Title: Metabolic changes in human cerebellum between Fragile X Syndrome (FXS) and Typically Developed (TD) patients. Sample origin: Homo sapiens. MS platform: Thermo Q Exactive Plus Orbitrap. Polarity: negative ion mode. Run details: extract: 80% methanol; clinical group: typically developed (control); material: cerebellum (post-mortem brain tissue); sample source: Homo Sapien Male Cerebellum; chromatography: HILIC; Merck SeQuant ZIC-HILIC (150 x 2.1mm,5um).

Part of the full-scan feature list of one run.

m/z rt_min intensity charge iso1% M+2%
240.155 2.11 3.9e4 - - -
445.296 2.11 3.6e4 1 24 -
167.107 2.11 3.0e4 - - -
143.034 2.11 2.7e4 - - -
377.234 2.11 2.7e4 - - -
478.294 2.12 1.4e5 - - -
260.638 2.14 8.7e4 - - -
500.279 2.14 6.5e4 1 28 -
222.144 2.14 5.8e4 - - -
329.191 2.14 3.8e4 1 14 -
353.234 2.14 3.2e4 1 35 -
209.154 2.14 3.2e4 - - -
157.129 2.14 3.0e4 - - -
671.215 2.14 3.5e4 - - -
608.358 2.14 2.7e4 1 36 -
220.101 2.16 1.9e5 1 11 -
480.310 2.16 1.8e5 1 31 6
149.009 2.16 8.2e4 - - -
496.269 2.16 8.0e4 - - -
146.965 2.16 7.3e4 - - -
498.290 2.16 4.6e4 1 33 -
594.342 2.16 3.3e4 - - -
111.044 2.16 2.8e4 - - -
582.342 2.17 1.7e5 1 30 -
436.284 2.17 7.1e4 - - -
584.358 2.17 6.8e4 1 33 -
604.327 2.17 4.2e4 1 33 -
479.298 2.17 3.7e4 - - -
452.279 2.19 1.5e5 1 28 -
166.040 2.19 1.3e5 - - -
221.082 2.19 1.1e5 1 9 -
149.096 2.19 7.6e4 - - -
202.090 2.19 6.7e4 - - -
435.252 2.19 5.6e4 - - -
132.899 2.19 3.9e4 - - -
177.091 2.19 3.4e4 - - -
147.027 2.19 2.8e4 - - -
565.363 2.19 4.5e4 1 29 -
255.066 2.19 3.7e4 - - -
173.117 2.21 1.8e5 - - -
